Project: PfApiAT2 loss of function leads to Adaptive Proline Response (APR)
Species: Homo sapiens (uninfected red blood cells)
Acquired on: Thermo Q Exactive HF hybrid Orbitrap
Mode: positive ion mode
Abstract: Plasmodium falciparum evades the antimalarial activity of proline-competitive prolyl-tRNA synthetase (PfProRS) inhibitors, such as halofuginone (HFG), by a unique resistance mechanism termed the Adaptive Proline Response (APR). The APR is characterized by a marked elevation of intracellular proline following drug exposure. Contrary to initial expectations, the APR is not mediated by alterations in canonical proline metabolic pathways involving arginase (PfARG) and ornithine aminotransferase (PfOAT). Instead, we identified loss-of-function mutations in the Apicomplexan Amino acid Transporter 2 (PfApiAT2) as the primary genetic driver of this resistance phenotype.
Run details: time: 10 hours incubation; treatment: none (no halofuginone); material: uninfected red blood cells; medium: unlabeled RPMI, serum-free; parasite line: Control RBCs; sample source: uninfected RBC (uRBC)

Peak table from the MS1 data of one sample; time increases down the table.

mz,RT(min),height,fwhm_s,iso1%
84.619,6.68,1.6e6,3,-
84.282,6.68,1.3e6,1,-
774.633,6.68,6.4e5,3,64
770.565,6.68,3.3e5,3,54
772.581,6.68,2.3e6,3,57
774.597,6.68,2.0e6,3,52
84.619,6.69,2.5e6,2,-
184.073,6.69,1.8e6,9,-
84.731,6.69,4.5e5,4,-
190.144,6.69,4.1e5,4,-
84.507,6.70,2.5e6,2,-
84.394,6.70,1.4e6,2,-
759.599,6.70,4.9e5,1,-
399.357,6.70,2.3e5,4,40
84.620,6.72,2.2e6,2,-
189.640,6.72,4.8e5,5,-
81.616,6.74,5.0e5,1,-
209.092,6.74,2.5e5,3,-
748.581,6.74,1.8e6,3,44
746.567,6.74,1.7e6,3,42
744.551,6.74,1.3e6,3,44
414.357,6.74,9.4e5,3,36
768.547,6.74,2.4e5,3,50
81.729,6.75,1.2e6,2,-
81.394,6.75,1.2e6,2,-
718.572,6.75,9.9e5,6,46
754.533,6.75,9.6e5,3,50
791.599,6.75,5.3e5,2,-
81.728,6.75,4.8e5,1,-
81.392,6.75,4.8e5,2,-
81.505,6.75,4.5e5,3,-
412.341,6.75,2.3e5,3,-
81.840,6.75,2.4e5,3,-
124.087,6.76,1.9e6,3,-
793.615,6.76,1.7e6,2,43
81.616,6.76,1.5e6,2,-
792.602,6.76,2.4e5,2,-
426.346,6.77,2.3e5,2,-
769.552,6.77,2.3e5,2,-
718.536,6.77,2.3e5,3,40
166.086,6.77,1.7e6,1,-
101.071,6.77,1.0e6,2,-
380.255,6.77,3.0e5,6,-
798.562,6.77,2.8e5,3,-
214.079,6.77,2.4e5,40,-
720.552,6.78,1.6e6,3,44
164.092,6.78,4.6e5,8,-
168.174,6.78,3.1e5,4,-
186.213,6.78,2.5e5,2,-
130.050,6.79,1.2e6,2,-
214.081,6.79,3.4e5,5,-
704.520,6.79,7.6e5,3,46
788.542,6.79,3.2e5,4,50
772.547,6.79,2.9e5,5,64
78.503,6.79,2.5e5,3,-
174.136,6.79,2.0e6,1,-
422.325,6.79,1.6e6,3,28
128.131,6.79,6.6e5,1,-
214.085,6.79,5.7e5,7,-
128.143,6.79,2.7e5,6,-
72.081,6.80,2.8e5,4,-
382.271,6.80,2.6e5,6,-
728.519,6.80,5.0e5,4,47
147.076,6.81,1.5e6,4,-
178.134,6.81,2.2e5,3,-
186.213,6.81,3.3e5,7,-
692.556,6.81,3.0e5,4,45
398.326,6.82,2.5e6,3,24
127.125,6.82,4.2e5,1,-
184.169,6.82,4.1e5,5,15
130.050,6.82,1.9e6,3,-
393.308,6.83,5.4e5,3,26
231.116,6.83,5.0e5,93,-
371.326,6.83,1.5e6,3,23
131.049,6.83,3.5e5,2,-
127.125,6.83,1.0e6,1,-
174.014,6.83,7.5e5,7,-
430.374,6.83,5.6e5,3,31
776.578,6.84,1.0e6,3,50
774.562,6.84,8.7e5,4,49
275.117,6.84,2.6e5,4,-
147.076,6.85,1.9e6,3,-
210.050,6.85,1.6e6,4,11
386.326,6.85,9.0e5,3,19
221.092,6.85,9.0e5,3,12
149.059,6.85,6.2e5,4,12
678.505,6.85,6.1e5,3,48
114.066,6.85,6.0e5,4,-
103.054,6.85,3.3e5,3,-
246.134,6.85,2.4e5,3,-
129.134,6.85,7.3e5,3,-
131.049,6.85,4.7e5,2,-
104.107,6.85,4.1e5,2,-
72.081,6.85,3.6e5,2,-
130.050,6.86,1.7e6,3,-
127.125,6.86,1.7e6,3,-
157.110,6.86,3.0e5,4,-
173.130,6.87,2.7e6,4,-
188.068,6.87,3.5e5,4,-
214.100,6.87,2.6e5,13,-
138.127,6.87,2.4e6,1,-
218.100,6.87,1.3e6,4,10
101.071,6.88,1.7e6,2,-
301.284,6.88,3.2e5,5,-
790.557,6.88,2.4e5,6,-
196.118,6.88,3.4e5,3,-
83.060,6.89,6.1e5,9,8
139.131,6.89,5.7e5,1,-
102.128,6.90,2.1e6,9,-
72.081,6.90,5.1e5,3,-
87.055,6.90,4.4e5,11,-
370.294,6.90,3.0e5,3,-
143.154,6.90,2.7e5,16,-
122.081,6.90,2.4e5,5,-
564.358,6.90,2.6e5,3,32
146.154,6.91,2.5e5,3,-
284.331,6.91,2.6e6,16,21
114.066,6.91,2.4e6,1,4
164.092,6.91,9.5e5,4,-
122.081,6.91,8.7e5,2,-
141.958,6.91,8.4e5,3,-
182.985,6.91,8.0e5,8,-
118.086,6.91,7.4e5,5,-
136.062,6.91,7.1e5,1,-
288.289,6.91,7.0e5,6,16
100.112,6.91,4.5e5,8,-
174.149,6.91,4.4e5,5,-
120.102,6.91,3.9e5,2,-
172.956,6.91,3.8e5,2,-
202.155,6.91,3.6e5,1,-
180.086,6.91,3.5e5,1,-
163.053,6.91,3.5e5,3,-
203.052,6.91,3.3e5,1,-
258.279,6.91,3.2e5,9,-
137.046,6.91,3.0e5,1,-
159.969,6.91,2.7e5,8,-
187.107,6.91,2.7e5,2,-
460.269,6.91,2.7e5,6,-
246.108,6.91,2.5e5,2,-
104.071,6.91,2.3e5,2,-
156.138,6.91,2.3e5,4,-
130.050,6.92,1.7e6,2,7
121.101,6.92,2.5e5,3,-
145.170,6.92,2.3e5,10,-
116.107,6.92,3.1e5,11,-
174.160,6.92,2.2e5,7,-
102.128,6.94,1.8e6,3,-
83.060,6.94,8.2e5,1,-
118.065,6.94,5.8e5,7,-
203.223,6.94,2.4e6,9,11
139.131,6.94,2.4e6,5,5
129.139,6.94,1.2e6,9,-
72.081,6.94,4.7e5,7,-
276.101,6.94,3.0e5,5,-
147.044,6.94,2.3e5,4,-
226.045,6.95,9.6e5,4,11
119.049,6.95,3.4e5,4,-
121.101,6.95,2.5e5,2,-
204.063,6.95,2.3e5,4,-
136.075,6.96,2.0e6,4,-
75.100,6.96,1.4e6,6,-
123.044,6.96,4.6e5,4,12
247.166,6.96,4.0e5,10,-
186.230,6.96,3.7e5,14,-
80.948,6.96,2.4e5,7,-
368.279,6.96,2.3e5,3,18
230.140,6.97,4.8e5,8,-
86.096,6.97,2.3e5,1,-
104.107,6.97,2.5e6,1,-
188.228,6.97,3.9e5,17,-
239.106,6.97,2.8e5,4,-
186.228,6.97,2.6e5,13,-
200.085,6.98,2.8e6,4,8
202.216,6.98,1.5e6,18,-
365.277,6.98,1.0e6,5,23
158.154,6.98,4.9e5,5,-
402.343,6.98,4.8e5,4,24
240.232,6.98,4.4e5,3,20
112.112,6.98,2.8e5,9,-
308.127,6.99,1.3e6,5,14
101.071,7.00,1.8e6,2,-
226.951,7.00,3.0e5,5,-
102.128,7.01,1.7e6,6,-
132.102,7.02,1.4e6,1,-
86.096,7.02,5.5e5,2,-
75.100,7.02,1.1e6,4,-
90.406,7.02,3.1e5,1,-
406.131,7.03,2.3e5,6,31
464.336,7.04,3.3e5,3,-
344.279,7.05,2.5e5,3,30
90.182,7.05,2.4e5,2,-
124.087,7.05,8.7e5,5,-
90.091,7.05,3.6e5,6,-
90.408,7.06,2.2e6,5,-
90.406,7.06,1.1e6,3,-
398.340,7.06,4.6e5,6,68
150.127,7.06,3.4e5,5,-
90.520,7.07,1.2e6,5,-
90.518,7.07,5.5e5,4,-
90.184,7.08,1.4e6,4,-
